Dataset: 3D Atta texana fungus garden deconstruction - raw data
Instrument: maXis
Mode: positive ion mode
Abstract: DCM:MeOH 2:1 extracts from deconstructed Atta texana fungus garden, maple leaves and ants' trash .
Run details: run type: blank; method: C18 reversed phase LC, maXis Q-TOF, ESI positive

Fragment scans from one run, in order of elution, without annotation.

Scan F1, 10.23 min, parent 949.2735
> 167.0559 : 38
> 225.0435 : 43
> 239.0959 : 82
> 240.0968 : 17
> 281.0503 : 19
> 285.0131 : 20
> 299.0633 : 88
> 300.0597 : 24
> 355.0705 : 100
> 357.0665 : 21
> 359.0280 : 93
> 360.0275 : 22
> 361.0280 : 19
> 373.0789 : 23
> 415.0364 : 19
> 429.0887 : 71
> 430.0906 : 38
> 431.0887 : 18

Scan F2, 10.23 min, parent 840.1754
> 223.0635 : 62
> 224.0677 : 26
> 225.0511 : 34
> 226.0612 : 28
> 227.0426 : 24
> 299.0646 : 81
> 300.0604 : 53
> 301.0582 : 97
> 355.0702 : 83
> 356.0709 : 53
> 357.0687 : 100
> 358.0677 : 44
> 359.0275 : 57
> 361.0259 : 37
> 373.0938 : 36
> 374.0908 : 24
> 431.0916 : 26
> 840.1787 : 82

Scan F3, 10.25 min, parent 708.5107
> 383.1376 : 3
> 439.2026 : 17
> 440.2035 : 2
> 495.2657 : 100
> 496.2692 : 23
> 497.2742 : 5
> 551.3289 : 87
> 552.3341 : 30
> 553.3316 : 7
> 554.3403 : 1
> 607.3913 : 71
> 608.3947 : 27
> 609.3968 : 8
> 663.4531 : 39
> 664.4563 : 21
> 665.4581 : 5

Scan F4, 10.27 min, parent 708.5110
> 383.1410 : 3
> 439.2025 : 25
> 440.2071 : 4
> 495.2665 : 97
> 496.2690 : 32
> 497.2742 : 6
> 551.3278 : 100
> 552.3316 : 31
> 553.3362 : 8
> 607.3913 : 86
> 608.3927 : 28
> 609.3997 : 8
> 663.4521 : 50
> 664.4585 : 21
> 665.4633 : 4
> 708.5096 : 2

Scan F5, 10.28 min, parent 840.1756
> 223.0628 : 22
> 224.0651 : 11
> 225.0564 : 14
> 285.0101 : 12
> 299.0625 : 30
> 300.0645 : 20
> 301.0609 : 21
> 355.0702 : 33
> 356.0700 : 34
> 357.0681 : 42
> 358.0673 : 13
> 359.0284 : 10
> 361.0288 : 13
> 371.1007 : 11
> 372.1007 : 10
> 373.0968 : 15
> 431.0864 : 9
> 840.1761 : 100

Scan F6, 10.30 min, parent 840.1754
> 223.0638 : 25
> 224.0646 : 11
> 225.0589 : 18
> 285.0096 : 12
> 287.0078 : 13
> 299.0630 : 42
> 300.0620 : 26
> 301.0596 : 31
> 302.0622 : 11
> 355.0699 : 47
> 356.0697 : 30
> 357.0682 : 58
> 358.0679 : 21
> 359.0272 : 16
> 360.0309 : 16
> 361.0256 : 18
> 373.0967 : 12
> 840.1746 : 100

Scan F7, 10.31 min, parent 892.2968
> 167.0551 : 56
> 223.0590 : 20
> 225.0397 : 38
> 237.0759 : 32
> 239.0912 : 59
> 240.0899 : 15
> 299.0596 : 85
> 301.0593 : 25
> 355.0690 : 100
> 356.0715 : 30
> 359.0273 : 76
> 360.0304 : 43
> 361.0257 : 30
> 373.0686 : 30
> 429.0867 : 32
> 430.0890 : 21
> 541.1145 : 35
> 542.1178 : 20

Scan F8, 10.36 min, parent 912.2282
> 167.0552 : 42
> 225.0427 : 38
> 239.0954 : 100
> 240.0956 : 48
> 241.0930 : 46
> 299.0615 : 65
> 300.0614 : 43
> 301.0585 : 47
> 355.0711 : 68
> 356.0706 : 48
> 357.0685 : 78
> 359.0294 : 50
> 360.0291 : 43
> 361.0274 : 54
> 429.0875 : 37
> 430.0882 : 32
> 431.0892 : 45
> 432.0882 : 34

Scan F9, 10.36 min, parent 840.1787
> 168.0614 : 9
> 223.0647 : 29
> 225.0451 : 14
> 285.0083 : 16
> 297.0818 : 11
> 299.0662 : 32
> 300.0639 : 22
> 301.0609 : 27
> 302.0543 : 14
> 355.0721 : 23
> 356.0670 : 19
> 357.0715 : 23
> 358.0745 : 14
> 361.0356 : 12
> 372.1028 : 10
> 373.0954 : 18
> 431.0768 : 9
> 840.1743 : 100

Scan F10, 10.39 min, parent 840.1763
> 167.0554 : 13
> 223.0639 : 18
> 224.0638 : 13
> 225.0451 : 19
> 285.0115 : 12
> 297.0862 : 10
> 299.0639 : 21
> 300.0725 : 9
> 304.0293 : 10
> 355.0697 : 33
> 356.0676 : 28
> 357.0728 : 39
> 358.0698 : 12
> 361.0289 : 16
> 371.0972 : 12
> 373.1047 : 12
> 374.0823 : 11
> 840.1738 : 100

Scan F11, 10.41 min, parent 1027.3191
> 149.0427 : 8
> 299.0607 : 11
> 355.0698 : 20
> 359.0342 : 8
> 371.0973 : 11
> 429.0848 : 10
> 433.0794 : 10
> 467.0994 : 31
> 468.1022 : 10
> 507.0942 : 20
> 508.1042 : 10
> 509.0926 : 8
> 541.1185 : 100
> 542.1182 : 38
> 543.1184 : 38
> 544.1161 : 10
> 615.1417 : 25
> 616.1396 : 21

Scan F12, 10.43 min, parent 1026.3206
> 299.0602 : 14
> 355.0715 : 30
> 356.0757 : 13
> 359.0268 : 20
> 371.0989 : 13
> 433.0760 : 16
> 467.0970 : 33
> 468.1016 : 19
> 469.0965 : 12
> 507.0943 : 22
> 508.0952 : 12
> 541.1201 : 100
> 542.1178 : 56
> 543.1221 : 45
> 544.1201 : 13
> 581.1075 : 13
> 615.1437 : 20
> 616.1366 : 17

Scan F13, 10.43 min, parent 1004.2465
> 223.0631 : 13
> 299.0618 : 34
> 300.0621 : 17
> 301.0601 : 16
> 355.0694 : 64
> 356.0699 : 45
> 357.0677 : 54
> 358.0685 : 15
> 359.0277 : 30
> 360.0281 : 21
> 361.0256 : 25
> 371.1010 : 32
> 372.1019 : 23
> 373.0967 : 30
> 429.0876 : 21
> 430.0895 : 21
> 431.0861 : 24
> 1004.2429 : 100

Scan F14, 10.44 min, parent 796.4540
> 294.9064 : 100
> 295.9044 : 16
> 296.9057 : 11
> 312.9155 : 20
> 336.9515 : 55
> 337.9565 : 8
> 354.9630 : 48
> 355.9624 : 12
> 356.9623 : 9
> 378.9984 : 38
> 379.9967 : 11
> 397.0081 : 25
> 398.0092 : 8
> 399.0143 : 8
> 421.0471 : 8
> 439.0584 : 24
> 463.0925 : 6
> 481.1028 : 9

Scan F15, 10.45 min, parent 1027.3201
> 299.0583 : 13
> 355.0700 : 37
> 356.0683 : 16
> 359.0275 : 13
> 371.1010 : 15
> 433.0776 : 16
> 467.1031 : 30
> 468.1055 : 20
> 507.0901 : 27
> 508.0965 : 12
> 541.1216 : 100
> 542.1224 : 48
> 543.1171 : 43
> 544.1218 : 14
> 581.1141 : 16
> 615.1357 : 40
> 616.1467 : 20
> 617.1559 : 12

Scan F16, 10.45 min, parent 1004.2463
> 285.0093 : 18
> 299.0623 : 44
> 300.0617 : 21
> 301.0599 : 23
> 355.0695 : 79
> 356.0695 : 52
> 357.0670 : 66
> 358.0673 : 22
> 359.0274 : 39
> 360.0275 : 28
> 361.0278 : 31
> 371.1003 : 46
> 372.1010 : 31
> 373.0960 : 40
> 429.0869 : 23
> 430.0899 : 25
> 431.0861 : 29
> 1004.2439 : 100

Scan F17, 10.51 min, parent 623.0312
> 125.9923 : 11
> 291.9357 : 11
> 292.9210 : 11
> 331.9574 : 16
> 351.9590 : 12
> 352.9457 : 11
> 393.9695 : 34
> 413.9771 : 15
> 415.9737 : 16
> 455.9872 : 12
> 475.9905 : 25
> 477.9881 : 33
> 494.0003 : 10
> 540.0068 : 100
> 541.0149 : 10
> 558.0187 : 18
> 559.0308 : 11
> 623.0370 : 78

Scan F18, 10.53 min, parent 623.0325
> 168.0025 : 8
> 287.9486 : 8
> 290.9256 : 10
> 331.9501 : 15
> 353.9491 : 8
> 393.9702 : 27
> 395.9692 : 8
> 413.9726 : 17
> 415.9734 : 15
> 455.9865 : 23
> 475.9960 : 17
> 477.9877 : 57
> 478.9877 : 9
> 540.0072 : 100
> 541.0139 : 13
> 558.0138 : 38
> 602.0167 : 8
> 623.0325 : 74

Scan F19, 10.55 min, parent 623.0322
> 125.9880 : 8
> 245.9352 : 14
> 274.9326 : 9
> 311.9474 : 11
> 329.9490 : 8
> 331.9485 : 27
> 393.9695 : 26
> 395.9677 : 9
> 413.9724 : 13
> 415.9712 : 20
> 455.9900 : 32
> 457.9798 : 16
> 475.9948 : 27
> 477.9861 : 44
> 540.0051 : 88
> 541.0078 : 21
> 558.0170 : 30
> 623.0317 : 100

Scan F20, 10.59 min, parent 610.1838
> 167.0554 : 60
> 225.0415 : 17
> 239.0949 : 84
> 240.0993 : 17
> 241.0927 : 13
> 266.9976 : 17
> 281.0512 : 13
> 285.0110 : 58
> 286.0119 : 24
> 287.0075 : 14
> 299.0605 : 58
> 300.0633 : 21
> 303.0215 : 25
> 355.0699 : 100
> 356.0710 : 38
> 357.0665 : 22
> 418.9954 : 25
> 419.9932 : 15

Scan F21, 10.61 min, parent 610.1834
> 167.0565 : 56
> 168.0556 : 11
> 225.0440 : 12
> 239.0940 : 77
> 240.0948 : 18
> 266.9981 : 11
> 268.9841 : 15
> 281.0531 : 11
> 285.0087 : 53
> 286.0107 : 18
> 299.0606 : 85
> 300.0616 : 18
> 303.0195 : 26
> 344.9760 : 17
> 355.0708 : 100
> 356.0714 : 32
> 357.0693 : 19
> 418.9953 : 31

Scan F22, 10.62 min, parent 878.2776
> 167.0546 : 26
> 223.0614 : 16
> 225.0434 : 15
> 239.0903 : 31
> 251.0898 : 15
> 252.1008 : 13
> 285.0147 : 16
> 299.0614 : 70
> 300.0585 : 21
> 355.0710 : 100
> 356.0722 : 29
> 357.0677 : 15
> 359.0272 : 60
> 360.0238 : 18
> 371.0988 : 34
> 373.0819 : 31
> 415.0395 : 12
> 429.0854 : 29

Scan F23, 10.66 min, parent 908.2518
> 149.0432 : 17
> 167.0569 : 26
> 221.0856 : 16
> 223.0630 : 47
> 225.0438 : 64
> 227.0248 : 18
> 239.0954 : 69
> 240.0921 : 22
> 299.0616 : 100
> 300.0605 : 28
> 355.0687 : 67
> 356.0789 : 14
> 357.0727 : 20
> 359.0285 : 28
> 361.0343 : 19
> 429.0893 : 25
> 430.0792 : 19
> 431.0842 : 16

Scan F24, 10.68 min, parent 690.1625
> 167.0554 : 35
> 225.0421 : 36
> 226.0428 : 22
> 227.0397 : 24
> 239.0942 : 41
> 240.0966 : 32
> 241.0925 : 36
> 356.0705 : 22
> 357.0677 : 40
> 358.0670 : 27
> 359.0278 : 42
> 360.0294 : 50
> 361.0259 : 100
> 362.0265 : 53
> 363.0245 : 26
> 431.0853 : 35
> 432.0856 : 32
> 690.1572 : 76

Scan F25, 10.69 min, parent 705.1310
> 184.0754 : 7
> 244.0169 : 8
> 362.0447 : 6
> 368.9821 : 5
> 408.3324 : 7
> 495.2622 : 10
> 551.3182 : 5
> 607.3688 : 8
> 702.5642 : 6
> 703.3936 : 5
> 705.1373 : 100

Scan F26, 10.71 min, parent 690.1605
> 167.0556 : 38
> 225.0426 : 38
> 226.0449 : 20
> 227.0413 : 22
> 239.0953 : 51
> 240.0957 : 37
> 241.0931 : 31
> 356.0700 : 24
> 357.0683 : 39
> 358.0695 : 24
> 359.0296 : 43
> 360.0289 : 46
> 361.0261 : 100
> 362.0270 : 49
> 363.0265 : 22
> 431.0865 : 31
> 432.0874 : 32
> 690.1614 : 56

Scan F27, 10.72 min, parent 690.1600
> 167.0558 : 40
> 225.0423 : 48
> 226.0449 : 23
> 227.0390 : 29
> 239.0946 : 52
> 240.0952 : 32
> 241.0930 : 39
> 301.0585 : 28
> 356.0706 : 31
> 357.0658 : 35
> 359.0281 : 51
> 360.0288 : 52
> 361.0262 : 100
> 362.0268 : 61
> 363.0239 : 27
> 431.0855 : 40
> 432.0851 : 27
> 690.1576 : 64

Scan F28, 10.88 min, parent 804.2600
> 163.0599 : 1
> 167.0536 : 1
> 181.0691 : 2
> 183.0686 : 1
> 225.0422 : 2
> 237.0789 : 100
> 238.0804 : 23
> 239.0792 : 16
> 240.0882 : 1
> 299.0609 : 1
> 300.0580 : 1
> 311.0981 : 7
> 312.0960 : 3
> 313.0947 : 1

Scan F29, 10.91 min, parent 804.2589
> 167.0545 : 2
> 181.0709 : 3
> 223.0655 : 2
> 237.0790 : 100
> 238.0809 : 20
> 239.0797 : 11
> 240.0767 : 2
> 299.0628 : 4
> 311.0983 : 5
> 312.1122 : 1
> 355.0712 : 1

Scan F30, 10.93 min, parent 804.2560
> 139.0859 : 2
> 167.0529 : 3
> 183.0625 : 2
> 237.0795 : 100
> 238.0823 : 14
> 239.0775 : 10
> 299.0695 : 3
> 301.0458 : 2
> 311.0984 : 4

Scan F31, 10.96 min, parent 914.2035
> 223.0634 : 34
> 225.0590 : 37
> 285.0090 : 22
> 299.0640 : 62
> 300.0626 : 53
> 301.0581 : 37
> 355.0701 : 99
> 356.0700 : 82
> 357.0700 : 100
> 358.0692 : 46
> 359.0297 : 36
> 360.0293 : 47
> 361.0232 : 33
> 371.1006 : 27
> 372.1035 : 22
> 373.0886 : 24
> 431.0879 : 35
> 914.1945 : 55

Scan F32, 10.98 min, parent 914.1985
> 223.0643 : 36
> 224.0629 : 22
> 225.0430 : 28
> 299.0618 : 85
> 300.0605 : 42
> 301.0580 : 48
> 355.0698 : 98
> 356.0700 : 83
> 357.0667 : 100
> 358.0677 : 34
> 359.0294 : 52
> 360.0283 : 28
> 361.0270 : 45
> 371.1019 : 26
> 373.0947 : 41
> 430.0911 : 26
> 431.0874 : 30
> 914.1921 : 87

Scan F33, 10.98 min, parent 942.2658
> 223.0611 : 19
> 237.0788 : 73
> 238.0800 : 34
> 239.0765 : 21
> 299.0600 : 61
> 300.0668 : 28
> 301.0590 : 21
> 355.0689 : 100
> 356.0710 : 54
> 357.0679 : 58
> 359.0309 : 41
> 360.0278 : 21
> 361.0271 : 30
> 371.1009 : 45
> 372.1013 : 28
> 373.0880 : 26
> 429.0880 : 40
> 430.0923 : 29

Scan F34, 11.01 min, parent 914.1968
> 223.0634 : 47
> 285.0097 : 23
> 299.0627 : 68
> 300.0625 : 39
> 301.0588 : 35
> 355.0693 : 100
> 356.0713 : 75
> 357.0670 : 99
> 358.0676 : 41
> 359.0289 : 54
> 360.0284 : 34
> 361.0244 : 39
> 371.1013 : 33
> 372.1013 : 26
> 373.0952 : 34
> 429.0892 : 21
> 431.0872 : 31
> 914.1937 : 88

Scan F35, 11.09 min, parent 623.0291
> 188.0056 : 13
> 212.9194 : 15
> 245.9380 : 15
> 248.9821 : 11
> 331.9482 : 15
> 371.9653 : 17
> 393.9689 : 26
> 413.9725 : 22
> 415.9704 : 26
> 455.9885 : 22
> 457.9968 : 10
> 475.9890 : 22
> 477.9875 : 43
> 519.9908 : 10
> 540.0067 : 100
> 541.0003 : 16
> 558.0157 : 59
> 623.0312 : 76

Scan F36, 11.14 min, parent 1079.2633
> 299.0596 : 51
> 300.0581 : 28
> 301.0592 : 47
> 355.0684 : 87
> 356.0727 : 96
> 357.0681 : 90
> 358.0700 : 27
> 359.0304 : 39
> 360.0267 : 31
> 361.0230 : 34
> 371.0995 : 56
> 372.1022 : 55
> 373.0939 : 65
> 374.0938 : 34
> 430.0867 : 35
> 431.0849 : 71
> 1077.2607 : 84
> 1079.2661 : 100

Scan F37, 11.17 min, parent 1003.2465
> 149.0524 : 10
> 167.0559 : 33
> 168.0583 : 13
> 223.0667 : 10
> 225.0392 : 28
> 239.0939 : 35
> 240.1126 : 11
> 299.0599 : 25
> 300.0632 : 21
> 301.0652 : 13
> 355.0735 : 27
> 359.0226 : 10
> 415.0349 : 17
> 418.9913 : 9
> 420.9984 : 15
> 491.0494 : 11
> 727.1595 : 14
> 1003.2422 : 100

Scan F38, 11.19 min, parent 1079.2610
> 299.0623 : 50
> 300.0626 : 31
> 301.0621 : 47
> 355.0708 : 100
> 356.0700 : 90
> 357.0696 : 85
> 358.0682 : 29
> 359.0278 : 53
> 360.0262 : 33
> 361.0263 : 32
> 371.1027 : 43
> 372.1024 : 49
> 373.1003 : 50
> 374.0981 : 40
> 431.0870 : 29
> 445.1202 : 32
> 1077.2605 : 64
> 1079.2513 : 74

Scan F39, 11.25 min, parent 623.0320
> 182.9678 : 14
> 206.9659 : 12
> 289.9453 : 19
> 331.9502 : 22
> 351.9543 : 19
> 352.9585 : 13
> 353.9366 : 12
> 373.9649 : 14
> 393.9696 : 22
> 413.9681 : 21
> 415.9742 : 15
> 455.9852 : 21
> 475.9915 : 29
> 477.9872 : 42
> 540.0026 : 94
> 541.0085 : 20
> 558.0141 : 32
> 623.0314 : 100

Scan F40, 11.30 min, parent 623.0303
> 247.9245 : 10
> 287.9488 : 14
> 289.9402 : 9
> 329.9579 : 9
> 351.9522 : 9
> 393.9735 : 42
> 413.9740 : 12
> 415.9728 : 23
> 455.9843 : 36
> 475.9915 : 35
> 477.0071 : 9
> 477.9870 : 39
> 478.9883 : 12
> 540.0064 : 100
> 540.9984 : 10
> 558.0171 : 28
> 602.0237 : 10
> 623.0294 : 92

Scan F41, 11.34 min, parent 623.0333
> 125.9881 : 9
> 248.9791 : 14
> 269.9439 : 10
> 274.9299 : 13
> 290.9272 : 14
> 331.9513 : 15
> 353.9666 : 10
> 393.9773 : 23
> 413.9796 : 26
> 415.9758 : 26
> 455.9916 : 18
> 457.9924 : 17
> 475.9904 : 45
> 477.9836 : 30
> 540.0076 : 100
> 558.0114 : 23
> 559.0244 : 9
> 623.0358 : 89

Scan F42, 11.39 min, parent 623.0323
> 125.9948 : 11
> 287.9506 : 10
> 289.9436 : 13
> 331.9544 : 14
> 393.9687 : 31
> 411.9825 : 15
> 413.9774 : 14
> 414.9590 : 9
> 415.9731 : 16
> 416.9605 : 11
> 455.9842 : 18
> 457.9845 : 12
> 475.9974 : 37
> 477.9867 : 18
> 540.0074 : 93
> 541.0038 : 12
> 558.0121 : 34
> 623.0296 : 100

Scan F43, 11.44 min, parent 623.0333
> 224.9829 : 11
> 290.9260 : 21
> 291.9438 : 13
> 329.9674 : 10
> 331.9524 : 12
> 351.9717 : 10
> 393.9713 : 13
> 411.9837 : 11
> 413.9667 : 12
> 415.9726 : 12
> 455.9877 : 20
> 457.9759 : 10
> 475.9910 : 33
> 477.9974 : 32
> 478.9977 : 10
> 540.0078 : 100
> 558.0189 : 61
> 623.0287 : 67

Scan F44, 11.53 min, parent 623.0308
> 167.0527 : 19
> 289.9475 : 10
> 291.9390 : 9
> 308.9347 : 12
> 329.9588 : 11
> 351.9567 : 16
> 393.9688 : 29
> 395.9683 : 9
> 413.9780 : 14
> 415.9734 : 25
> 455.9843 : 18
> 457.9752 : 10
> 475.9851 : 25
> 477.9881 : 39
> 540.0001 : 100
> 541.0165 : 15
> 558.0197 : 48
> 623.0323 : 93

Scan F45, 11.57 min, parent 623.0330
> 248.9757 : 17
> 269.9319 : 15
> 287.9472 : 19
> 291.9400 : 18
> 351.9660 : 16
> 353.9588 : 15
> 373.9584 : 18
> 393.9707 : 56
> 413.9817 : 18
> 415.9660 : 15
> 455.9840 : 37
> 458.0009 : 20
> 475.9944 : 28
> 477.9908 : 47
> 478.9817 : 13
> 540.0049 : 93
> 558.0131 : 33
> 623.0296 : 100

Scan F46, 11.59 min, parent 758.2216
> 149.0439 : 11
> 167.0552 : 44
> 225.0436 : 30
> 239.0926 : 45
> 281.0482 : 10
> 285.0103 : 9
> 299.0598 : 100
> 300.0615 : 25
> 301.0583 : 9
> 341.0157 : 9
> 344.9750 : 11
> 355.0688 : 27
> 356.0702 : 9
> 359.0266 : 65
> 360.0299 : 18
> 415.0376 : 23
> 417.0333 : 9
> 429.0845 : 18

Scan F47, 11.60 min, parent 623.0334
> 229.9745 : 11
> 243.9395 : 19
> 287.9447 : 11
> 290.9272 : 11
> 291.9398 : 12
> 351.9586 : 12
> 393.9702 : 33
> 395.9693 : 13
> 413.9712 : 28
> 415.9725 : 19
> 455.9910 : 47
> 475.9908 : 33
> 477.9871 : 43
> 478.9878 : 11
> 540.0057 : 100
> 541.0050 : 14
> 558.0256 : 45
> 623.0340 : 90

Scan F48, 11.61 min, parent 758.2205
> 149.0451 : 8
> 167.0550 : 40
> 225.0422 : 24
> 239.0947 : 42
> 281.0509 : 12
> 299.0619 : 100
> 300.0618 : 26
> 301.0598 : 13
> 344.9746 : 11
> 355.0709 : 27
> 359.0280 : 54
> 360.0284 : 16
> 361.0262 : 10
> 415.0373 : 25
> 416.0368 : 9
> 429.0888 : 18
> 430.0886 : 8
> 503.1076 : 12

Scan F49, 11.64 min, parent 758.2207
> 149.0448 : 11
> 167.0552 : 43
> 225.0425 : 29
> 239.0946 : 41
> 240.0953 : 10
> 281.0511 : 13
> 299.0615 : 100
> 300.0629 : 25
> 301.0597 : 12
> 344.9761 : 13
> 355.0695 : 26
> 359.0280 : 55
> 360.0284 : 17
> 361.0261 : 11
> 415.0364 : 25
> 416.0379 : 11
> 429.0883 : 19
> 503.1054 : 11

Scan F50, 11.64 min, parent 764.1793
> 167.0556 : 68
> 169.0530 : 22
> 225.0429 : 39
> 239.0948 : 51
> 241.0933 : 38
> 299.0620 : 100
> 300.0613 : 56
> 301.0595 : 84
> 302.0630 : 25
> 356.0693 : 20
> 357.0678 : 27
> 359.0291 : 39
> 360.0291 : 34
> 361.0259 : 46
> 362.0255 : 25
> 417.0332 : 26
> 431.0847 : 20
> 764.1776 : 46

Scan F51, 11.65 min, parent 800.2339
> 149.0443 : 10
> 167.0551 : 41
> 225.0433 : 17
> 239.0963 : 15
> 281.0487 : 13
> 285.0076 : 12
> 299.0616 : 100
> 300.0652 : 23
> 301.0576 : 18
> 344.9720 : 18
> 355.0704 : 24
> 356.0781 : 8
> 359.0283 : 56
> 360.0244 : 29
> 361.0235 : 9
> 415.0370 : 18
> 416.0306 : 14
> 503.1128 : 9

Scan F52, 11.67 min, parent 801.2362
> 167.0548 : 40
> 169.0489 : 8
> 225.0453 : 19
> 239.0947 : 31
> 240.0930 : 9
> 281.0529 : 15
> 299.0606 : 100
> 300.0634 : 40
> 301.0576 : 14
> 344.9781 : 12
> 355.0724 : 23
> 359.0285 : 50
> 360.0263 : 9
> 361.0209 : 8
> 415.0376 : 13
> 417.0414 : 9
> 429.0874 : 18
> 503.1034 : 10

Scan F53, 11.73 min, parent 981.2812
> 167.0556 : 28
> 225.0421 : 46
> 239.0947 : 100
> 240.0966 : 25
> 295.1034 : 24
> 299.0627 : 94
> 300.0641 : 40
> 301.0630 : 19
> 355.0722 : 78
> 356.0665 : 26
> 357.0641 : 18
> 359.0296 : 70
> 360.0303 : 23
> 415.0377 : 30
> 429.0880 : 51
> 430.0891 : 29
> 431.0870 : 13
> 503.1078 : 23

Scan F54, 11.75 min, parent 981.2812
> 167.0564 : 51
> 221.0837 : 17
> 225.0440 : 46
> 239.0948 : 73
> 240.0950 : 24
> 281.0492 : 17
> 299.0623 : 100
> 300.0595 : 31
> 301.0601 : 25
> 355.0697 : 93
> 356.0707 : 25
> 357.0651 : 19
> 359.0269 : 69
> 360.0287 : 17
> 429.0865 : 43
> 430.0921 : 27
> 431.0870 : 17
> 503.1069 : 18

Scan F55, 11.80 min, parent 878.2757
> 163.0607 : 1
> 181.0720 : 7
> 182.0717 : 1
> 225.0478 : 2
> 237.0782 : 100
> 238.0808 : 16
> 239.0777 : 14
> 255.0786 : 1
> 285.0142 : 1
> 299.0489 : 1
> 311.0956 : 8
> 312.0975 : 4
> 313.0948 : 2
> 323.0258 : 1
> 386.1288 : 1
> 810.9937 : 1

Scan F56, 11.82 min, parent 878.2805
> 132.0980 : 1
> 149.0506 : 1
> 168.0553 : 2
> 181.0728 : 6
> 183.0772 : 1
> 223.0657 : 1
> 225.0455 : 3
> 237.0790 : 100
> 238.0792 : 26
> 239.0783 : 8
> 240.0843 : 2
> 247.0379 : 1
> 285.0330 : 1
> 301.0742 : 1
> 311.0981 : 10
> 312.0951 : 4
> 355.0729 : 2
> 760.5760 : 1

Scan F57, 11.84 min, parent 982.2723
> 167.0539 : 30
> 223.0639 : 24
> 225.0425 : 31
> 239.0953 : 66
> 240.0963 : 14
> 299.0607 : 95
> 300.0645 : 26
> 301.0587 : 14
> 355.0692 : 100
> 356.0708 : 27
> 357.0701 : 23
> 359.0269 : 58
> 360.0298 : 16
> 371.1008 : 19
> 415.0382 : 19
> 429.0881 : 45
> 430.0886 : 26
> 503.1073 : 21

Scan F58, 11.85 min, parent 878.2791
> 169.0482 : 2
> 181.0718 : 3
> 223.0612 : 5
> 225.0871 : 2
> 237.0789 : 100
> 238.0822 : 24
> 239.0763 : 11
> 240.0774 : 2
> 255.0831 : 2
> 256.0962 : 2
> 299.0609 : 5
> 301.0530 : 2
> 311.0976 : 5
> 312.1010 : 4
> 313.0899 : 2
> 385.0999 : 2
> 608.1662 : 3
> 682.9980 : 2

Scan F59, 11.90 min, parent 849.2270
> 181.0717 : 12
> 225.0870 : 10
> 237.0803 : 100
> 238.0839 : 22
> 239.0948 : 6
> 299.0605 : 15
> 301.0642 : 7
> 327.1385 : 6
> 345.9816 : 8
> 356.0652 : 9
> 359.0232 : 12
> 415.0422 : 5
> 489.0633 : 6

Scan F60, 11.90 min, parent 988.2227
> 299.0627 : 64
> 300.0618 : 31
> 301.0618 : 43
> 355.0695 : 100
> 356.0711 : 82
> 357.0673 : 95
> 358.0645 : 31
> 359.0281 : 39
> 360.0295 : 34
> 361.0295 : 26
> 371.1007 : 46
> 372.1013 : 48
> 373.0972 : 54
> 429.0873 : 36
> 430.0866 : 39
> 431.0870 : 35
> 432.0848 : 34
> 988.2131 : 43
